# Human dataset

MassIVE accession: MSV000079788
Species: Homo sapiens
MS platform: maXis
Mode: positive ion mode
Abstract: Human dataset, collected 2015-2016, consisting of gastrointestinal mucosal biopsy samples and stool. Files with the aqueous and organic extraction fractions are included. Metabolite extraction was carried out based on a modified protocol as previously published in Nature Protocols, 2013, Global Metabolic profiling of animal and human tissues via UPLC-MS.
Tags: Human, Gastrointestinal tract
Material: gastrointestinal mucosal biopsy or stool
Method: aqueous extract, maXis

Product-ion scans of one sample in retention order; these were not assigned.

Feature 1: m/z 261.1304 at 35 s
72.0532 <7%>
91.0524 <7%>
104.0702 <7%>
108.8590 <7%>
110.0727 <10%>
119.0503 <7%>
120.0800 <20%>
128.0839 <8%>
130.0724 <8%>
130.0882 <7%>
132.1013 <7%>
132.9594 <7%>
152.0162 <7%>
166.0582 <7%>
170.9130 <7%>
178.8919 <8%>
178.9195 <7%>
185.0834 <8%>
230.8650 <7%>
238.9350 <9%>
250.8762 <7%>
261.1296 <100%>

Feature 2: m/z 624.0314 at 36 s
393.9690 <3%>
477.9879 <5%>
540.0046 <12%>
558.0146 <4%>
622.0286 <100%>

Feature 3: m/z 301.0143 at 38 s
107.0600 <15%>
108.0682 <27%>
129.1029 <5%>
130.0842 <4%>
143.1171 <5%>
159.0791 <7%>
160.0850 <8%>
161.0924 <3%>
169.0628 <11%>
170.0671 <6%>
185.0820 <71%>
186.0892 <100%>
187.0925 <15%>
204.0326 <15%>
206.0266 <7%>
219.0433 <8%>
220.0495 <6%>
221.0580 <54%>
222.0610 <11%>
223.0555 <19%>
224.0470 <3%>

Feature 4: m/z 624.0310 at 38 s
393.9695 <3%>
475.9919 <3%>
477.9890 <5%>
540.0055 <14%>
558.0137 <5%>
622.0288 <100%>

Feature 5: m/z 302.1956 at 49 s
100.0739 <12%>
102.0912 <28%>
107.0581 <20%>
110.0696 <20%>
112.0805 <13%>
129.0999 <18%>
136.0638 <19%>
144.0797 <13%>
145.0996 <16%>
154.0621 <13%>
158.0903 <18%>
185.0804 <48%>
186.0887 <100%>
188.0699 <12%>
202.7894 <13%>
204.0319 <16%>
221.0578 <42%>
223.0523 <27%>
226.1326 <15%>
234.0897 <12%>
234.9245 <12%>
302.1939 <19%>

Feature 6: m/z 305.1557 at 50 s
98.0632 <6%>
105.0641 <6%>
110.0715 <8%>
111.0550 <7%>
112.0822 <6%>
114.0865 <9%>
116.0709 <8%>
119.0861 <6%>
129.1017 <16%>
173.8656 <6%>
175.1187 <16%>
184.1299 <6%>
185.1012 <6%>
186.0972 <9%>
187.0880 <8%>
206.0264 <7%>
241.1214 <6%>
242.9057 <6%>
242.9707 <6%>
274.1621 <9%>
303.1909 <7%>
305.1562 <100%>

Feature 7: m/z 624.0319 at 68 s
477.9890 <4%>
540.0043 <11%>
558.0157 <4%>
622.0291 <100%>

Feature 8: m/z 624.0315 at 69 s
393.9693 <3%>
477.9882 <5%>
540.0049 <12%>
558.0144 <4%>
622.0287 <100%>

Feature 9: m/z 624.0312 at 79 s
393.9692 <3%>
455.9865 <3%>
477.9878 <6%>
540.0044 <12%>
558.0156 <5%>
622.0290 <100%>

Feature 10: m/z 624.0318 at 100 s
475.9919 <3%>
477.9874 <4%>
540.0049 <11%>
558.0131 <3%>
622.0287 <100%>

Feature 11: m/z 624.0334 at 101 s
393.9690 <3%>
477.9873 <5%>
540.0046 <13%>
558.0149 <5%>
622.0288 <100%>

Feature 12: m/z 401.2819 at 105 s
97.0762 <14%>
99.9944 <12%>
113.0408 <14%>
115.9602 <100%>
115.9861 <13%>
131.9710 <13%>
133.9678 <24%>
144.1052 <15%>
171.1192 <14%>
202.0908 <12%>
244.9231 <12%>
249.9356 <13%>
268.0809 <12%>
269.9415 <14%>
287.9519 <18%>
295.9728 <16%>
309.9476 <20%>
311.9431 <38%>
329.9597 <26%>
351.9611 <19%>
373.9636 <17%>
393.9786 <18%>

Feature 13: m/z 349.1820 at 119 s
126.0649 <9%>
138.1337 <8%>
145.0181 <8%>
151.1033 <8%>
157.1291 <11%>
183.0310 <7%>
185.0318 <7%>
195.1075 <7%>
200.1288 <8%>
204.9662 <8%>
206.9746 <7%>
209.0876 <8%>
224.9682 <8%>
233.9953 <9%>
239.0946 <8%>
242.9241 <8%>
282.8362 <8%>
303.9596 <7%>
316.3655 <8%>
328.9907 <8%>
329.8458 <8%>
349.1807 <100%>

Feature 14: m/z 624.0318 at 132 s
475.9927 <3%>
477.9878 <5%>
540.0049 <13%>
558.0139 <4%>
622.0291 <100%>

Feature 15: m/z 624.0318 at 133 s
393.9680 <3%>
475.9920 <3%>
477.9879 <5%>
540.0048 <12%>
558.0142 <4%>
622.0284 <100%>

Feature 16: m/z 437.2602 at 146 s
102.0568 <31%>
112.0384 <24%>
112.0860 <37%>
115.0882 <35%>
129.1020 <45%>
130.0862 <52%>
173.1286 <26%>
211.1531 <37%>
240.1299 <40%>
253.1662 <64%>
254.1723 <24%>
257.1622 <29%>
258.1452 <24%>
270.1894 <32%>
277.1786 <26%>
300.1714 <25%>
311.1687 <25%>
371.2434 <37%>
399.2343 <100%>
400.2336 <41%>
428.7350 <33%>
437.2580 <27%>

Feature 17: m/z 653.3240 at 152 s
120.0808 <19%>
121.0851 <14%>
151.9892 <13%>
152.0603 <23%>
159.0662 <17%>
184.0706 <13%>
198.1262 <17%>
214.1235 <14%>
259.1308 <17%>
272.1680 <21%>
291.1708 <14%>
327.9174 <13%>
360.1610 <13%>
404.1892 <13%>
488.8055 <13%>
532.2261 <14%>
539.9996 <16%>
554.9288 <14%>
581.6957 <16%>
609.2944 <14%>
622.0278 <16%>
653.3251 <100%>

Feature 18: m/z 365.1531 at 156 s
110.0701 <65%>
111.0937 <18%>
129.1016 <41%>
133.0969 <20%>
136.0757 <27%>
147.0914 <23%>
152.0578 <29%>
156.0447 <18%>
159.1047 <28%>
175.1165 <100%>
183.1118 <21%>
193.1054 <18%>
201.1208 <20%>
233.0712 <22%>
235.1222 <19%>
252.1371 <18%>
258.0986 <36%>
275.1241 <33%>
288.1395 <43%>
317.6859 <21%>
337.1980 <29%>
365.1555 <65%>

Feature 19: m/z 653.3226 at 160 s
120.0789 <21%>
129.1009 <8%>
136.0639 <8%>
158.0894 <7%>
175.1145 <7%>
185.0921 <6%>
203.1013 <8%>
259.1097 <6%>
259.1432 <14%>
260.1093 <6%>
277.1178 <12%>
350.1689 <7%>
360.1827 <9%>
378.1684 <6%>
507.2570 <7%>
593.9316 <6%>
605.9573 <5%>
609.3004 <8%>
624.3124 <5%>
635.0001 <5%>
635.3152 <11%>
653.3229 <100%>

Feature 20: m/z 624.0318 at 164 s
393.9697 <3%>
475.9919 <3%>
477.9881 <6%>
540.0048 <13%>
558.0146 <5%>
622.0287 <100%>

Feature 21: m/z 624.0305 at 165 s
455.9863 <3%>
475.9913 <4%>
477.9873 <5%>
540.0047 <12%>
558.0142 <4%>
622.0287 <100%>

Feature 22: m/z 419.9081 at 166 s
110.0705 <34%>
120.0797 <23%>
127.0825 <19%>
128.1093 <18%>
129.1022 <66%>
130.0858 <24%>
136.0766 <33%>
143.0802 <41%>
147.1100 <18%>
164.0826 <17%>
173.1277 <100%>
175.1183 <20%>
185.0536 <18%>
186.1225 <16%>
187.1413 <21%>
195.0806 <20%>
200.1366 <19%>
214.1158 <30%>
225.0893 <17%>
258.1042 <20%>
334.1851 <21%>
371.1810 <18%>

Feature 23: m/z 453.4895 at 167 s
93.0472 <21%>
110.0704 <100%>
110.0940 <26%>
129.1024 <88%>
136.0743 <53%>
155.1195 <20%>
166.0599 <22%>
167.0924 <28%>
178.0624 <22%>
184.1052 <21%>
185.1051 <21%>
186.1243 <21%>
195.0857 <46%>
204.1347 <35%>
209.1384 <21%>
214.1183 <28%>
226.1192 <27%>
235.1201 <27%>
237.1301 <32%>
253.0933 <23%>
340.1379 <21%>
341.1880 <24%>

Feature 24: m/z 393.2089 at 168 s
110.0700 <9%>
111.0936 <3%>
120.0795 <5%>
129.1027 <10%>
136.0620 <7%>
137.0612 <3%>
147.1121 <6%>
156.0819 <3%>
159.0611 <3%>
159.0876 <3%>
173.0936 <3%>
175.1169 <3%>
183.1475 <4%>
195.0948 <3%>
217.0797 <3%>
226.1535 <3%>
235.1181 <3%>
244.1672 <3%>
286.1455 <3%>
317.1510 <3%>
347.1835 <5%>
393.2077 <100%>

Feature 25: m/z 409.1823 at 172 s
110.0693 <29%>
115.0856 <22%>
127.0882 <26%>
129.1007 <54%>
130.0886 <23%>
147.1115 <17%>
175.1166 <27%>
182.0750 <19%>
187.1030 <45%>
189.0897 <22%>
197.1275 <25%>
201.1077 <21%>
211.1190 <16%>
225.0936 <16%>
237.1434 <21%>
239.1011 <20%>
253.1155 <22%>
266.1610 <17%>
276.1463 <18%>
276.1715 <21%>
301.1779 <22%>
409.1823 <100%>

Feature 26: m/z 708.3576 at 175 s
102.0534 <27%>
106.0505 <20%>
129.1024 <100%>
183.1467 <32%>
184.1504 <16%>
195.0777 <23%>
203.0994 <17%>
208.1064 <22%>
212.1427 <21%>
213.0865 <24%>
216.1338 <20%>
217.0834 <29%>
226.1169 <18%>
230.1141 <22%>
240.1332 <21%>
258.1019 <17%>
368.1867 <19%>
461.2471 <16%>
471.2297 <19%>
528.7711 <17%>
563.8076 <20%>
585.3077 <21%>

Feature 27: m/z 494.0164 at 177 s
120.0812 <53%>
129.1018 <100%>
136.0743 <28%>
143.0815 <23%>
155.0818 <24%>
159.1109 <39%>
167.1189 <25%>
169.0983 <25%>
171.1093 <24%>
175.1162 <34%>
185.1276 <23%>
186.1234 <31%>
195.0789 <30%>
199.1075 <25%>
208.1073 <31%>
216.1353 <32%>
227.1010 <33%>
231.0976 <37%>
231.1228 <25%>
266.1459 <35%>
284.1393 <32%>
305.1390 <23%>

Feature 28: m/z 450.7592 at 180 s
110.0701 <68%>
129.1029 <100%>
130.0511 <27%>
130.1060 <24%>
136.0747 <82%>
141.0661 <23%>
147.0744 <54%>
147.1101 <22%>
155.0791 <27%>
158.0916 <24%>
175.1171 <61%>
183.1113 <24%>
183.1476 <26%>
187.1020 <33%>
200.1362 <24%>
201.1227 <64%>
226.1192 <27%>
228.1331 <21%>
229.1201 <23%>
251.1012 <22%>
273.1723 <21%>
442.2771 <32%>

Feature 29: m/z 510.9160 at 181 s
110.0715 <91%>
129.1010 <59%>
136.0749 <100%>
137.0786 <17%>
152.0565 <19%>
158.0878 <18%>
159.0778 <28%>
166.0594 <20%>
173.1274 <22%>
175.1177 <30%>
185.1004 <18%>
199.0646 <18%>
200.1373 <17%>
201.0863 <17%>
215.1313 <30%>
223.1565 <19%>
231.1127 <17%>
365.2036 <18%>
366.1747 <18%>
392.2104 <18%>
409.2134 <22%>
488.2735 <26%>

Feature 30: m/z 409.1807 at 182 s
102.0548 <21%>
120.0830 <34%>
121.0824 <22%>
130.0869 <21%>
136.0756 <47%>
143.1160 <17%>
151.0936 <16%>
169.1281 <18%>
173.1256 <15%>
175.1172 <28%>
177.1035 <19%>
197.1314 <17%>
217.0605 <19%>
224.0778 <20%>
229.1203 <20%>
269.1463 <21%>
270.1912 <16%>
288.1396 <21%>
369.1923 <23%>
395.1582 <16%>
403.1949 <16%>
409.1814 <100%>

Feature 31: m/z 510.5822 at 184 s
102.0550 <55%>
110.0707 <46%>
129.1026 <77%>
136.0758 <100%>
173.0912 <41%>
175.1182 <44%>
181.1093 <46%>
185.1294 <34%>
197.1278 <32%>
201.0879 <32%>
215.1359 <31%>
248.1174 <30%>
252.0946 <34%>
266.1242 <64%>
304.1560 <49%>
337.1968 <29%>
365.1938 <37%>
417.2432 <38%>
418.2527 <28%>
436.2309 <32%>
488.2777 <54%>
489.2856 <29%>

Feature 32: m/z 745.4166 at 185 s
110.0708 <7%>
136.0632 <10%>
211.1582 <8%>
212.1514 <7%>
241.1308 <7%>
242.1196 <7%>
243.1134 <8%>
248.1250 <10%>
253.1659 <7%>
297.1837 <7%>
314.1354 <10%>
382.2072 <10%>
396.1904 <8%>
399.2289 <13%>
406.2396 <7%>
430.1882 <8%>
443.2647 <7%>
604.9111 <7%>
617.3563 <7%>
682.7346 <7%>
727.4010 <9%>
745.4194 <100%>

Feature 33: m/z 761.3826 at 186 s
110.0718 <28%>
129.1007 <18%>
141.0997 <22%>
169.0957 <28%>
213.0853 <30%>
240.1336 <54%>
241.0812 <35%>
324.1151 <27%>
342.1285 <100%>
343.1335 <24%>
360.1367 <22%>
408.2212 <16%>
413.1651 <96%>
426.2401 <20%>
431.1720 <23%>
444.2424 <52%>
451.2614 <19%>
479.2557 <18%>
541.2975 <50%>
622.0341 <17%>
695.9772 <19%>
739.9583 <20%>

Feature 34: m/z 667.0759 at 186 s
101.0707 <9%>
102.0563 <9%>
110.0707 <19%>
129.1015 <100%>
130.1059 <7%>
148.0585 <11%>
152.0581 <11%>
173.1264 <16%>
197.1603 <7%>
201.1198 <11%>
221.1135 <8%>
242.1835 <19%>
258.1444 <7%>
261.1447 <7%>
368.1208 <9%>
369.1273 <7%>
453.2076 <7%>
505.1742 <10%>
508.2674 <7%>
610.2410 <7%>
622.0261 <44%>
623.0385 <8%>

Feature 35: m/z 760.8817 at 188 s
110.0713 <38%>
141.1011 <24%>
169.0961 <34%>
195.0767 <27%>
200.1010 <25%>
213.0853 <27%>
240.1344 <78%>
241.0826 <25%>
258.1428 <27%>
337.1946 <28%>
342.1269 <100%>
343.1316 <37%>
360.1365 <36%>
365.1921 <30%>
408.2278 <39%>
413.1684 <42%>
431.1760 <46%>
444.2457 <55%>
545.7898 <30%>
612.3301 <47%>
673.2808 <24%>
677.9634 <26%>

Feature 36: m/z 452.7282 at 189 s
112.0856 <19%>
120.0797 <14%>
129.1034 <24%>
136.0752 <100%>
156.0753 <23%>
157.0575 <30%>
166.0588 <15%>
175.0693 <19%>
175.1181 <25%>
183.1487 <21%>
185.1599 <14%>
197.1071 <20%>
203.0656 <19%>
215.1153 <19%>
226.1193 <15%>
227.1109 <17%>
313.1708 <15%>
340.1735 <14%>
355.1624 <14%>
442.2751 <25%>
443.2767 <19%>
451.2214 <18%>

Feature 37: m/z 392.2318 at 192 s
110.0725 <34%>
116.0681 <22%>
120.0791 <73%>
127.0847 <30%>
129.1026 <100%>
130.0859 <34%>
136.0753 <49%>
147.1120 <31%>
155.0807 <30%>
155.1199 <21%>
181.0947 <23%>
185.1045 <27%>
199.1067 <23%>
226.1545 <48%>
243.0806 <20%>
254.1772 <25%>
258.1569 <31%>
269.1204 <22%>
304.1651 <20%>
325.1625 <28%>
351.2006 <22%>
356.2028 <33%>

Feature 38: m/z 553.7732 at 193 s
102.0541 <34%>
110.0698 <33%>
120.0790 <28%>
129.0659 <26%>
129.1017 <100%>
136.0740 <53%>
147.1092 <26%>
157.1305 <38%>
185.1283 <32%>
186.0919 <22%>
199.0704 <21%>
209.0983 <34%>
217.0838 <24%>
227.0649 <30%>
229.1183 <19%>
230.1462 <40%>
244.0992 <21%>
247.0728 <25%>
256.1684 <19%>
268.1639 <31%>
497.7634 <28%>
553.7692 <24%>

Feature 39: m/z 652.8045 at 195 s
127.0848 <32%>
129.1021 <100%>
130.0839 <32%>
169.0946 <29%>
175.1156 <29%>
184.1100 <28%>
201.0939 <33%>
209.0902 <33%>
213.0871 <40%>
226.1169 <30%>
244.1317 <41%>
258.1428 <43%>
276.1549 <32%>
344.1227 <28%>
387.1717 <26%>
406.2140 <24%>
408.2293 <25%>
415.1641 <35%>
447.1486 <27%>
518.2842 <26%>
544.2064 <27%>
652.8090 <50%>

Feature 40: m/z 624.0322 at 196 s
477.9879 <5%>
540.0054 <12%>
558.0151 <5%>
622.0289 <100%>

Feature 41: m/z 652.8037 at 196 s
129.1015 <100%>
130.0845 <22%>
147.1117 <24%>
156.0706 <18%>
181.0979 <15%>
197.1650 <16%>
213.0861 <27%>
215.1378 <29%>
226.1176 <44%>
227.0663 <16%>
240.1335 <17%>
244.1281 <30%>
247.0765 <16%>
276.1526 <32%>
279.0955 <15%>
290.1611 <20%>
344.1261 <27%>
345.1321 <15%>
389.2336 <20%>
415.1635 <28%>
544.2050 <29%>
652.7996 <27%>

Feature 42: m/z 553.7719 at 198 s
102.0549 <28%>
114.0539 <20%>
129.1016 <100%>
171.0759 <23%>
181.0591 <15%>
195.1143 <14%>
199.0722 <23%>
212.1351 <20%>
217.0876 <17%>
219.0784 <28%>
227.0648 <17%>
230.1499 <30%>
231.1482 <20%>
243.0906 <15%>
245.0763 <33%>
260.1973 <18%>
323.1718 <14%>
358.1201 <16%>
362.1391 <14%>
391.1591 <14%>
488.2410 <14%>
553.7724 <14%>

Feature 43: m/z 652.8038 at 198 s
129.1015 <100%>
130.1024 <13%>
136.0749 <16%>
147.1120 <17%>
185.0905 <13%>
198.1309 <11%>
201.0874 <11%>
210.1239 <14%>
213.0855 <21%>
226.1176 <46%>
240.1340 <12%>
244.1300 <21%>
258.1423 <23%>
276.1527 <19%>
318.1052 <12%>
344.1268 <26%>
355.1574 <10%>
373.1667 <15%>
415.1631 <10%>
531.2678 <10%>
544.2067 <30%>
652.8012 <37%>

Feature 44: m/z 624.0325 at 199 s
393.9696 <3%>
477.9877 <5%>
540.0058 <12%>
558.0144 <4%>
622.0289 <100%>

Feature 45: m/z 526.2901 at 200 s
102.0531 <26%>
115.0881 <16%>
120.0797 <23%>
129.1004 <88%>
136.0757 <27%>
141.0649 <16%>
147.1104 <28%>
157.0595 <28%>
159.1127 <23%>
173.1274 <16%>
183.1470 <24%>
189.0832 <18%>
197.1674 <42%>
213.0906 <17%>
215.1349 <27%>
217.0820 <20%>
226.1545 <40%>
241.1309 <19%>
244.1640 <100%>
304.1136 <19%>
456.2511 <17%>
524.2043 <18%>

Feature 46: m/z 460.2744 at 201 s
129.1014 <100%>
130.0859 <97%>
136.0751 <41%>
140.0702 <26%>
145.0946 <26%>
147.1123 <47%>
157.0980 <26%>
157.1327 <34%>
171.1107 <27%>
173.0902 <36%>
175.1082 <45%>
184.1078 <25%>
185.0935 <51%>
187.1433 <63%>
197.1289 <64%>
212.1030 <26%>
215.1393 <25%>
228.1331 <29%>
244.1275 <59%>
248.1604 <47%>
268.1685 <26%>
357.2075 <28%>

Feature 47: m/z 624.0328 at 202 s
477.9879 <4%>
540.0049 <10%>
558.0145 <4%>
622.0290 <100%>

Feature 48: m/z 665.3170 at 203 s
110.0717 <41%>
112.0859 <18%>
129.1014 <88%>
130.1052 <21%>
136.0752 <45%>
141.0662 <18%>
152.0530 <19%>
169.1340 <24%>
173.1240 <18%>
187.0736 <21%>
228.1378 <24%>
231.1251 <28%>
240.1313 <19%>
251.1030 <29%>
253.0974 <27%>
314.1869 <20%>
327.2039 <19%>
331.2057 <29%>
412.2188 <18%>
423.2138 <20%>
622.0257 <100%>
628.3384 <56%>

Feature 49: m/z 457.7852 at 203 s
120.0814 <44%>
129.1020 <100%>
130.0858 <36%>
140.0702 <91%>
147.1122 <96%>
157.0947 <43%>
171.1130 <94%>
173.1270 <44%>
184.1063 <53%>
185.0934 <40%>
194.0922 <39%>
201.1221 <42%>
212.1030 <93%>
228.1339 <97%>
260.1985 <83%>
272.1612 <32%>
293.1609 <31%>
294.1424 <53%>
312.1557 <41%>
327.2023 <66%>
382.2115 <68%>
416.2869 <87%>

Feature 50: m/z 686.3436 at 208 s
110.0699 <25%>
129.0991 <34%>
136.0712 <17%>
140.0671 <18%>
168.0640 <18%>
173.1250 <18%>
183.1447 <100%>
185.0865 <19%>
199.1068 <20%>
203.0991 <57%>
211.1391 <70%>
212.1451 <20%>
219.1293 <20%>
227.0991 <16%>
229.1542 <16%>
231.0931 <70%>
283.1334 <20%>
328.1425 <27%>
355.1898 <25%>
466.2325 <42%>
571.2988 <33%>
571.8096 <29%>

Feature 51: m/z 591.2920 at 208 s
110.0698 <8%>
129.1004 <9%>
136.0728 <13%>
155.0776 <4%>
169.1315 <5%>
171.1113 <5%>
175.1122 <5%>
185.0859 <6%>
195.1075 <7%>
217.0757 <5%>
226.1146 <5%>
240.1305 <4%>
306.1390 <5%>
306.9965 <100%>
308.0001 <10%>
308.9933 <25%>
309.9958 <5%>
331.1554 <9%>
354.1799 <5%>
355.1766 <5%>
363.6995 <4%>
428.2040 <5%>

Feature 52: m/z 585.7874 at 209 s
102.0527 <31%>
104.0513 <26%>
113.0680 <35%>
129.1004 <75%>
136.0734 <100%>
147.1079 <20%>
157.0941 <21%>
159.0888 <24%>
161.0720 <20%>
173.0560 <19%>
185.1618 <43%>
189.0667 <26%>
201.1171 <17%>
223.1048 <21%>
238.1116 <19%>
240.1305 <18%>
244.1227 <22%>
244.1596 <29%>
246.0822 <18%>
251.0975 <28%>
349.1143 <19%>
373.1256 <21%>

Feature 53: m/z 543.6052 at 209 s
127.0475 <31%>
129.0997 <77%>
130.0850 <19%>
136.0719 <25%>
145.0589 <19%>
147.1090 <36%>
155.0791 <34%>
155.1134 <24%>
171.1111 <19%>
173.0520 <24%>
183.1109 <34%>
185.0878 <36%>
201.1181 <25%>
213.0824 <100%>
226.1497 <95%>
227.1530 <29%>
284.1186 <79%>
303.1033 <22%>
314.1288 <19%>
355.1896 <18%>
385.1659 <19%>
471.3203 <31%>

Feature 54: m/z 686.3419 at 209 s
110.0663 <46%>
120.0815 <39%>
129.1008 <41%>
136.0712 <34%>
143.1193 <37%>
147.1101 <34%>
155.0769 <58%>
173.1265 <35%>
175.1162 <44%>
183.1454 <100%>
187.0708 <47%>
203.1006 <57%>
211.1360 <65%>
213.0837 <40%>
226.1562 <35%>
227.0985 <56%>
231.0932 <41%>
290.1430 <37%>
523.7640 <36%>
571.2910 <39%>
571.7988 <53%>
645.3491 <38%>

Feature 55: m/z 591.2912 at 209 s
110.0688 <16%>
120.0777 <12%>
126.0542 <5%>
129.1000 <11%>
161.0884 <9%>
183.1414 <7%>
195.1105 <7%>
198.1212 <6%>
203.0645 <10%>
207.1093 <10%>
213.0831 <5%>
223.1508 <6%>
226.1110 <9%>
306.9970 <100%>
307.9975 <14%>
308.9934 <24%>
309.9955 <7%>
325.0024 <6%>
331.1519 <7%>
369.6753 <7%>
426.2189 <6%>
428.2053 <14%>

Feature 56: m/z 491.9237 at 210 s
129.0998 <100%>
130.0836 <20%>
136.0726 <16%>
147.1093 <28%>
157.0585 <17%>
172.0692 <16%>
175.0654 <17%>
175.1148 <16%>
186.1224 <26%>
187.1037 <21%>
189.0820 <17%>
217.0777 <18%>
224.1737 <16%>
243.1529 <14%>
244.1604 <92%>
245.1630 <18%>
272.0799 <15%>
290.0905 <14%>
301.1448 <26%>
302.1422 <16%>
396.2153 <29%>
414.2275 <34%>

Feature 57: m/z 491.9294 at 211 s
102.0544 <10%>
129.1020 <50%>
130.0855 <12%>
147.1124 <17%>
157.0614 <12%>
175.0709 <9%>
186.1233 <12%>
187.1069 <16%>
196.1077 <9%>
203.0656 <10%>
226.1540 <11%>
244.1652 <100%>
245.1699 <10%>
272.0883 <11%>
283.1393 <12%>
290.0981 <28%>
301.1489 <15%>
302.1327 <10%>
357.2481 <12%>
370.1714 <14%>
396.2248 <11%>
414.2309 <24%>

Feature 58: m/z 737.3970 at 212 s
129.1021 <82%>
136.0777 <8%>
147.1140 <17%>
186.1257 <11%>
189.0887 <8%>
226.1539 <15%>
244.1665 <100%>
245.1715 <10%>
283.1418 <24%>
290.1010 <10%>
301.1515 <30%>
357.2530 <13%>
386.2426 <9%>
396.2253 <16%>
414.2355 <41%>
415.2411 <8%>
456.3283 <9%>
488.1592 <9%>
513.3051 <15%>
514.3059 <10%>
577.2496 <9%>
737.3951 <40%>

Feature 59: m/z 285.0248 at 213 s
92.0504 <18%>
108.0458 <100%>
109.0492 <6%>
130.0180 <9%>
132.0147 <6%>
156.0134 <87%>
157.0154 <6%>
158.0089 <3%>

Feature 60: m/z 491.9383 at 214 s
102.0558 <22%>
129.1035 <73%>
130.0878 <16%>
147.1140 <36%>
157.0627 <20%>
185.1651 <13%>
186.1265 <20%>
187.1095 <19%>
189.0888 <13%>
203.0693 <11%>
217.0843 <13%>
226.1568 <24%>
244.1690 <100%>
245.1700 <16%>
272.0898 <14%>
283.1418 <21%>
290.1010 <22%>
301.1548 <18%>
302.1384 <11%>
370.1759 <16%>
396.2258 <20%>
414.2380 <26%>
